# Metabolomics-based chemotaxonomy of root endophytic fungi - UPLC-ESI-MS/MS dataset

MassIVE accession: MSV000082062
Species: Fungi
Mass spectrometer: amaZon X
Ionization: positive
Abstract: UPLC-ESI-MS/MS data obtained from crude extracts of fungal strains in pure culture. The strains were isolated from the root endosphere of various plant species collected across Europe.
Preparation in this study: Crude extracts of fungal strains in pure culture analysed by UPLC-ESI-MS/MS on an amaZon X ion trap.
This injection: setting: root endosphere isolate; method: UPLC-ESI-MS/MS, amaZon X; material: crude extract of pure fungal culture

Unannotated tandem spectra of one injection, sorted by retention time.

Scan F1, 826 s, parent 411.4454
Large (>50%): 392.282; 393.272 | Medium (10-50%): 135.101; 163.052; 173.071; 183.047; 188.930; 191.080; 213.077; 231.161; 251.176; 255.295; 267.091; 268.134; 269.149; 271.147; 285.150; 287.140; 309.198; 311.135; 313.193; 315.210; 323.195; 341.202; 353.286; 369.210; 378.322; 394.224

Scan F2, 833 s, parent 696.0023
Large (>50%): 677.493 | Medium (10-50%): 251.092; 293.169; 365.247; 678.519 | Small (<10%): 223.022; 275.147; 307.334; 309.122; 337.154; 349.210; 393.142; 419.116; 433.275; 434.337; 488.304; 625.464; 679.601; 680.615

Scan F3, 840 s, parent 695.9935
Large (>50%): 677.536 | Medium (10-50%): 251.102; 293.200; 337.177; 365.204; 678.502; 679.483 | Small (<10%): 252.141; 307.191; 321.243; 366.240; 418.239; 428.340; 434.308; 437.363; 459.414; 515.095; 571.397; 621.390; 657.308; 658.544; 659.537; 660.425; 661.389; 690.364; 691.463; 692.403; 693.462

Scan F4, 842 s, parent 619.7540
Large (>50%): 601.434 | Medium (10-50%): 339.144; 475.321; 583.420; 602.470 | Small (<10%): 217.115; 227.112; 236.091; 239.137; 243.143; 257.242; 271.179; 281.168; 311.169; 317.189; 355.191; 367.249; 437.280; 463.352; 479.242; 489.250; 490.351; 494.348; 499.514; 505.291; 573.259; 600.394; 603.382

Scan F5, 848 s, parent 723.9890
Large (>50%): 705.558 | Medium (10-50%): 251.112; 252.096; 293.232; 337.106; 365.174; 366.280; 434.344; 538.678; 705.693; 706.573 | Small (<10%): 294.129; 393.340; 396.187; 417.272; 419.124; 433.143; 434.151; 435.359; 483.257; 490.928; 514.085; 538.087; 539.119; 603.928; 609.304; 677.182; 685.241

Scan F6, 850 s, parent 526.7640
Large (>50%): 270.290; 484.114; 507.286 | Medium (10-50%): 271.267; 283.227; 327.229; 482.157; 485.066; 491.323; 502.464; 503.114; 505.716; 508.431; 509.369; 522.390 | Small (<10%): 300.256; 337.235; 443.116; 447.455; 448.385; 465.406; 492.364; 502.834; 503.745; 504.578; 504.818; 521.702; 525.194

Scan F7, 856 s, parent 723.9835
Large (>50%): 538.238; 705.532 | Medium (10-50%): 251.091; 293.145; 337.177; 433.264; 467.318; 483.204; 524.218; 538.732; 539.182; 582.302; 686.172; 687.480; 704.519; 706.516; 707.552; 715.794; 721.409 | Small (<10%): 368.122; 393.167; 434.267; 471.742; 497.247; 555.276; 650.331; 664.806; 716.828

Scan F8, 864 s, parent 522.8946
Large (>50%): 270.295; 298.334 | Medium (10-50%): 271.278; 299.342 | Small (<10%): 296.319; 297.315; 300.293; 312.688; 329.147; 351.116; 365.124; 461.307; 463.257; 465.326; 466.272; 473.272; 477.147; 479.304; 504.183; 506.924

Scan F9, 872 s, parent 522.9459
Large (>50%): 270.239; 298.351; 465.320 | Medium (10-50%): 297.128; 299.337; 365.118; 461.474; 477.381 | Small (<10%): 239.056; 243.084; 255.043; 257.135; 267.019; 271.251; 283.138; 296.302; 350.053; 351.139; 359.174; 405.087; 406.134; 407.302; 421.381; 463.223; 487.316; 503.432; 505.281; 507.325

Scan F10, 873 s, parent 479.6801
Large (>50%): 197.048 | Medium (10-50%): 198.098; 215.175; 225.059; 321.038; 323.177; 337.164; 349.041; 353.191; 433.087; 460.462; 462.376; 463.231 | Small (<10%): 143.148; 239.023; 299.089; 325.109; 354.090; 355.025; 362.241; 391.272; 433.970; 435.213; 451.222; 453.299; 458.147; 460.130; 461.254

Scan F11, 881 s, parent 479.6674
Large (>50%): 197.115; 460.332 | Medium (10-50%): 198.156; 203.072; 237.171; 239.058; 262.209; 279.084; 311.022; 329.740; 335.304; 340.209; 343.379; 347.303; 350.147; 353.216; 354.218; 355.255; 439.167; 440.209; 446.272; 456.773; 458.418; 459.055; 461.053; 461.360; 463.366; 471.209

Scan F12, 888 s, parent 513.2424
Large (>50%): 255.113; 511.258 | Medium (10-50%): 197.060; 256.117; 496.245 | Small (<10%): 206.044; 213.072; 243.209; 311.363; 327.153; 337.022; 376.990; 385.053; 387.366; 389.959; 413.272; 423.490; 435.147; 455.362; 468.053; 471.024; 473.055; 477.361; 481.085; 493.517; 494.209; 495.335; 497.272

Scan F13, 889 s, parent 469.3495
Large (>50%): 339.109; 467.224 | Medium (10-50%): 198.959; 221.116; 283.157; 299.238; 300.185; 314.212; 327.090; 328.242; 337.137; 340.135; 358.272; 371.095; 375.223; 392.180; 393.272; 406.741; 412.815; 420.299; 421.246; 426.257; 448.253; 449.077; 449.317; 450.391 | Small (<10%): 333.077; 406.247

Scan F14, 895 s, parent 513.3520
Large (>50%): 511.198 | Medium (10-50%): 255.116; 327.165; 477.407 | Small (<10%): 202.102; 213.096; 262.093; 283.171; 284.237; 291.073; 311.328; 333.136; 342.303; 399.397; 403.360; 417.335; 422.401; 445.086; 468.379; 471.084; 473.004; 478.235; 491.423; 493.288; 494.289; 495.246; 496.297; 497.342

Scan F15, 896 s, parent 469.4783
Large (>50%): 339.173; 467.216 | Medium (10-50%): 197.026; 283.077; 299.176; 328.220; 329.237; 337.119; 341.149; 372.248; 385.196; 399.169; 400.199; 405.220; 406.116; 413.343; 413.728; 419.237; 420.147; 426.272; 426.765; 434.243; 451.345; 452.264 | Small (<10%): 189.007; 298.087; 315.248; 328.687

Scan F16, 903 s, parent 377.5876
Large (>50%): 157.099; 159.083; 171.072 | Medium (10-50%): 142.085; 158.134; 160.132; 172.118; 185.104; 197.082; 211.079; 251.080; 253.223 | Small (<10%): 128.096; 129.052; 131.055; 149.149; 155.012; 169.086; 181.040; 183.086; 199.144; 209.169; 223.117; 237.207; 252.130; 265.227; 269.286; 293.130

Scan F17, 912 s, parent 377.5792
Large (>50%): 251.128; 293.163 | Medium (10-50%): 157.115; 159.140; 171.127; 183.099; 195.123; 197.143; 211.096; 223.147; 227.130; 249.111; 252.155; 253.138; 279.175; 283.240; 294.222; 297.283; 307.169 | Small (<10%): 155.089; 185.095; 199.058; 209.104; 213.177; 237.183; 250.102; 254.158; 335.257

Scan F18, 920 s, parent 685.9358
Large (>50%): 515.204; 599.284; 640.200; 683.348 | Medium (10-50%): 248.929; 405.210; 411.178; 467.085; 514.273; 515.348; 531.195; 541.303; 545.178; 600.358; 634.335; 637.899; 641.264; 648.385; 649.408; 668.313; 670.403; 671.397; 673.511; 679.263; 680.054; 680.868; 681.290; 681.849

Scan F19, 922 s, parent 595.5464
Large (>50%): 313.145 | Medium (10-50%): 255.087; 314.146; 331.125; 577.171; 578.232 | Small (<10%): 233.022; 259.928; 271.061; 272.066; 273.048; 338.209; 342.167; 346.987; 350.398; 356.053; 435.334; 469.206; 478.420; 479.312; 509.247; 510.210; 511.159; 532.580; 533.278; 537.407; 548.147; 550.209

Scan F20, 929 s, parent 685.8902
Large (>50%): 515.389; 599.125; 640.283 | Medium (10-50%): 195.115; 211.116; 263.147; 265.834; 317.053; 389.303; 405.386; 414.151; 428.967; 432.334; 455.116; 468.365; 473.319; 554.459; 557.397; 584.585; 590.397; 599.280; 615.336; 641.258; 643.240; 644.226; 649.381; 664.541; 683.346

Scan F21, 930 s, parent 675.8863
Large (>50%): 541.365; 563.232 | Medium (10-50%): 251.109; 335.194; 347.188; 350.148; 419.171; 463.179; 539.339; 542.326; 549.333; 603.866; 657.527; 659.404; 663.774 | Small (<10%): 223.008; 285.041; 323.331; 336.209; 401.246; 448.290; 449.178; 497.326; 587.209; 628.303; 636.365; 641.034; 659.608

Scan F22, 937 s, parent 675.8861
Large (>50%): 563.253 | Medium (10-50%): 219.272; 222.959; 232.144; 273.147; 336.172; 337.135; 350.122; 351.051; 354.298; 367.178; 389.092; 463.251; 541.269; 549.272; 564.297; 599.472; 601.541; 603.340; 613.218; 618.116; 631.264; 638.339; 641.093; 644.241; 657.363; 657.543; 661.960

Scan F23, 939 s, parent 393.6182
Large (>50%): 268.141; 269.124 | Medium (10-50%): 134.086; 147.113; 157.156; 173.101; 187.022; 203.138; 213.094; 243.144; 267.086; 270.102; 277.049; 307.284; 310.135; 322.254; 323.250; 335.137; 336.116; 337.183; 337.335; 348.131; 349.154; 374.283; 375.262; 376.240; 377.316; 378.197

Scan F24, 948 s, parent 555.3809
Large (>50%): 327.191; 371.100; 511.206 | Medium (10-50%): 199.116; 213.116; 265.237; 282.995; 298.187; 311.357; 317.122; 409.022; 418.273; 429.245; 449.069; 456.335; 486.491; 487.086; 493.147; 509.158; 509.388; 518.248; 522.446; 532.972; 536.268; 536.448; 537.310; 538.148; 539.212

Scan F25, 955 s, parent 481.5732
Large (>50%): 355.170 | Medium (10-50%): 325.163; 356.173 | Small (<10%): 326.191; 357.106; 453.314; 454.219

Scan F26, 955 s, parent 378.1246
Large (>50%): 157.057; 159.095; 171.058; 251.137; 253.153; 293.142; 295.202 | Medium (10-50%): 129.097; 145.161; 173.161; 183.077; 185.115; 187.134; 197.154; 199.092; 211.134; 213.140; 225.123; 227.131; 252.142; 254.098; 255.243; 269.158; 279.113; 283.200; 294.232; 297.142; 309.227

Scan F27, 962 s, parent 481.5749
Large (>50%): 355.211 | Medium (10-50%): 283.103; 325.264; 326.152; 356.190 | Small (<10%): 217.133; 226.115; 239.028; 277.148; 284.219; 313.242; 357.159; 401.366; 410.253; 435.141; 453.323; 463.199; 463.354; 464.403; 465.339

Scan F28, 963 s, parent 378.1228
Large (>50%): 159.089; 171.074; 251.186; 253.137; 293.132; 309.273 | Medium (10-50%): 145.091; 157.079; 158.073; 173.152; 183.070; 185.086; 187.126; 195.093; 197.068; 199.192; 239.155; 250.161; 252.137; 254.292; 269.160; 291.192; 292.105; 294.161; 295.194; 298.263; 307.180; 323.300

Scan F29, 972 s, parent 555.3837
Large (>50%): 519.377 | Medium (10-50%): 461.410; 520.384 | Small (<10%): 221.108; 253.209; 265.166; 289.178; 298.215; 304.116; 313.178; 327.170; 335.084; 340.085; 363.303; 371.202; 399.241; 409.334; 419.178; 449.171; 469.272; 493.305; 494.226; 511.327; 521.167; 521.361; 526.241; 536.561; 537.196

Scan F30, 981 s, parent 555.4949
Large (>50%): 371.152; 519.377 | Medium (10-50%): 292.193; 311.240; 327.161; 405.124; 423.074; 457.334; 461.138; 462.342; 462.525; 467.148; 472.366; 483.241; 499.303; 508.116; 511.149; 520.456; 521.361; 536.457; 537.198 | Small (<10%): 221.148; 283.306; 354.806; 372.226; 489.242; 493.147; 539.274

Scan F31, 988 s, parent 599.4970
Large (>50%): 555.207 | Medium (10-50%): 185.059; 191.209; 195.147; 245.303; 261.116; 302.876; 314.086; 323.332; 345.312; 371.259; 392.165; 406.272; 444.178; 447.054; 449.054; 461.678; 468.302; 471.303; 495.147; 546.866; 552.522; 559.462; 575.272; 580.453; 581.084; 583.385; 583.561

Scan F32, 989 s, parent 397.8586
Large (>50%): 379.291; 380.261 | Medium (10-50%): 142.071; 170.991; 182.145; 201.210; 207.147; 214.147; 217.161; 225.187; 229.085; 256.150; 267.209; 271.060; 271.959; 284.265; 291.710; 296.293; 299.135; 313.204; 324.115; 327.221; 339.192; 353.377; 369.366; 375.083; 378.204; 396.334

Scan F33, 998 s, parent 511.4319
Large (>50%): 283.180; 495.351 | Medium (10-50%): 176.926; 256.299; 257.147; 270.169; 327.109; 349.179; 355.108; 379.178; 419.178; 438.366; 447.459; 455.272; 464.147; 465.078; 465.376; 465.836; 467.214; 476.147; 486.099; 492.184; 492.355; 492.744; 493.440; 494.227; 495.075 | Small (<10%): 369.115

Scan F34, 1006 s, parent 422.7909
Large (>50%): 336.264 | Medium (10-50%): 134.098; 148.162; 337.236; 350.226 | Small (<10%): 162.071; 195.154; 239.036; 296.182; 322.215; 338.260; 351.247; 352.295; 364.288; 377.164

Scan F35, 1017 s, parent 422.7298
Large (>50%): 336.235 | Medium (10-50%): 148.067; 322.162; 337.214; 350.349 | Small (<10%): 134.155; 162.104; 176.057; 195.083; 296.111; 296.250; 297.293; 323.232; 337.867; 338.151; 351.231; 364.307; 365.347; 375.158; 376.350; 376.942; 377.244; 405.213; 406.897

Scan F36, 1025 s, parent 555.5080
Large (>50%): 327.136; 371.163; 513.229 | Medium (10-50%): 184.022; 202.991; 280.272; 298.147; 305.147; 317.093; 320.208; 328.120; 330.709; 331.160; 333.022; 335.133; 356.054; 379.240; 388.303; 445.400; 467.053; 468.179; 470.084; 509.179; 511.142; 511.308; 537.218; 538.516; 539.312

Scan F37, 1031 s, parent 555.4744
Large (>50%): 327.099; 371.197; 493.202; 511.192; 539.404 | Medium (10-50%): 165.022; 221.897; 260.147; 270.303; 298.210; 311.334; 316.710; 328.240; 348.147; 358.209; 365.710; 380.147; 405.069; 445.429; 466.991; 483.303; 486.084; 498.418; 509.481; 510.385; 512.193; 536.465; 538.499

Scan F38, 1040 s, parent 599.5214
Large (>50%): 262.326; 405.092; 415.119; 530.897; 555.175; 580.505; 580.731; 581.357 | Medium (10-50%): 217.053; 221.022; 264.209; 327.209; 337.241; 352.993; 356.185; 358.054; 364.742; 373.371; 404.212; 423.036; 424.084; 467.194; 508.272; 511.174; 556.170; 578.303; 583.241; 583.476

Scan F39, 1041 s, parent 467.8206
Large (>50%): 239.066; 283.163; 339.189; 421.192 | Medium (10-50%): 198.931; 220.897; 326.104; 327.148; 328.121; 335.155; 336.027; 337.076; 353.397; 354.992; 363.095; 369.160; 376.208; 384.709; 391.750; 403.146; 406.201; 407.315; 411.259; 412.254; 413.182; 419.177; 451.130; 455.337

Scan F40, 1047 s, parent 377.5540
Large (>50%): 293.188 | Medium (10-50%): 251.144; 253.160; 283.242; 294.174; 307.195 | Small (<10%): 151.129; 155.130; 171.060; 183.145; 185.132; 195.100; 197.072; 199.170; 211.057; 213.156; 223.252; 225.057; 227.141; 237.097; 252.117; 254.184; 265.127; 269.181; 297.230; 311.138; 321.219; 335.242

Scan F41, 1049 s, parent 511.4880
Large (>50%): 283.139; 327.162 | Medium (10-50%): 228.133; 256.149; 284.110; 315.291; 345.060; 346.209; 351.016; 384.252; 412.054; 429.772; 449.132; 451.352; 462.709; 465.081; 467.532; 476.053; 493.406; 494.300; 494.501 | Small (<10%): 177.035; 299.116; 369.197; 376.749; 442.756; 467.171; 495.275

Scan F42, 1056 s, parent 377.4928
Large (>50%): 251.131; 293.157; 307.218 | Medium (10-50%): 131.134; 150.982; 159.138; 171.214; 183.049; 185.135; 195.051; 201.104; 209.148; 213.102; 214.903; 227.134; 237.178; 269.189; 283.145; 294.149; 297.236; 304.147; 308.772; 311.161; 321.272; 326.241; 335.178; 349.241; 357.997

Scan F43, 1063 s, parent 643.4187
Large (>50%): 269.238; 394.148; 599.321; 600.244 | Medium (10-50%): 258.835; 318.241; 332.114; 335.170; 337.089; 354.679; 469.183; 473.658; 485.585; 498.221; 548.651; 553.116; 555.069; 577.329; 581.297; 583.480; 597.264; 598.576; 607.275; 608.835; 621.492; 624.316; 625.063; 626.319

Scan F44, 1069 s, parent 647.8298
Large (>50%): 441.255 | Medium (10-50%): 234.983; 291.089; 329.134; 347.139; 385.208; 442.264; 591.324; 592.298 | Small (<10%): 189.222; 273.024; 311.201; 330.100; 348.116; 386.194; 403.217; 423.228; 459.293; 479.180; 535.252; 593.309; 646.306

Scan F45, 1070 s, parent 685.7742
Large (>50%): 666.616 | Medium (10-50%): 429.037; 430.045; 430.964; 640.338; 648.438; 667.178; 667.609; 668.317 | Small (<10%): 282.163; 303.147; 355.031; 356.045; 393.396; 407.301; 561.574; 599.310; 625.444; 638.436; 639.396; 641.253; 643.255; 644.371; 652.650; 660.500; 661.239; 664.119; 668.633

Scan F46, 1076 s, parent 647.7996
Large (>50%): 441.252 | Medium (10-50%): 235.003; 291.087; 329.184; 347.173; 385.184; 442.266; 591.297; 592.351 | Small (<10%): 273.099; 274.124; 292.067; 330.140; 348.104; 367.078; 386.152; 403.221; 423.164; 443.251; 443.992; 479.274; 535.306; 536.217; 593.433

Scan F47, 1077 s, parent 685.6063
Large (>50%): 666.646 | Medium (10-50%): 429.040; 640.374; 667.584; 668.317 | Small (<10%): 282.226; 284.921; 325.842; 354.967; 355.973; 430.077; 431.090; 444.216; 526.741; 552.679; 589.273; 595.702; 600.138; 625.261; 630.588; 631.650; 638.341; 649.590; 659.739; 662.856; 668.778; 669.366; 670.084

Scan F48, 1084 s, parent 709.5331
Large (>50%): 693.289; 695.286 | Medium (10-50%): 607.327; 653.264; 663.403; 664.374; 694.245 | Small (<10%): 282.147; 331.091; 387.233; 425.281; 434.836; 446.492; 487.137; 523.139; 557.303; 571.139; 608.315; 611.432; 623.428; 638.249; 654.196; 655.271; 662.846; 666.556; 674.303; 679.203; 691.129

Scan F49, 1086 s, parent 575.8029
Large (>50%): 189.212; 221.186; 222.116; 263.086; 272.209; 293.179; 311.059; 318.930; 337.147; 338.148; 406.358; 443.303; 454.371; 502.551; 509.147; 515.805; 520.147; 522.143; 553.152; 553.366; 554.276; 554.435; 557.241; 559.400 | Medium (10-50%): 171.084; 267.178; 295.053; 529.838

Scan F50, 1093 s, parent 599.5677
Large (>50%): 580.453 | Medium (10-50%): 455.944; 509.080; 555.187; 562.529; 563.327; 581.510; 581.851 | Small (<10%): 192.990; 324.959; 366.022; 389.397; 411.241; 449.180; 459.388; 504.804; 536.053; 537.678; 543.482; 544.491; 552.241; 553.959; 556.570; 557.246; 562.335; 565.423; 589.491; 594.022

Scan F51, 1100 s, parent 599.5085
Large (>50%): 572.105; 580.493; 581.505 | Medium (10-50%): 389.459; 449.255; 467.272; 470.928; 484.460; 487.115; 496.116; 511.211; 523.243; 527.312; 532.649; 537.172; 544.178; 545.269; 552.210; 555.201; 557.836; 558.712; 563.292; 577.703; 580.807; 584.296; 585.789; 588.898; 591.616
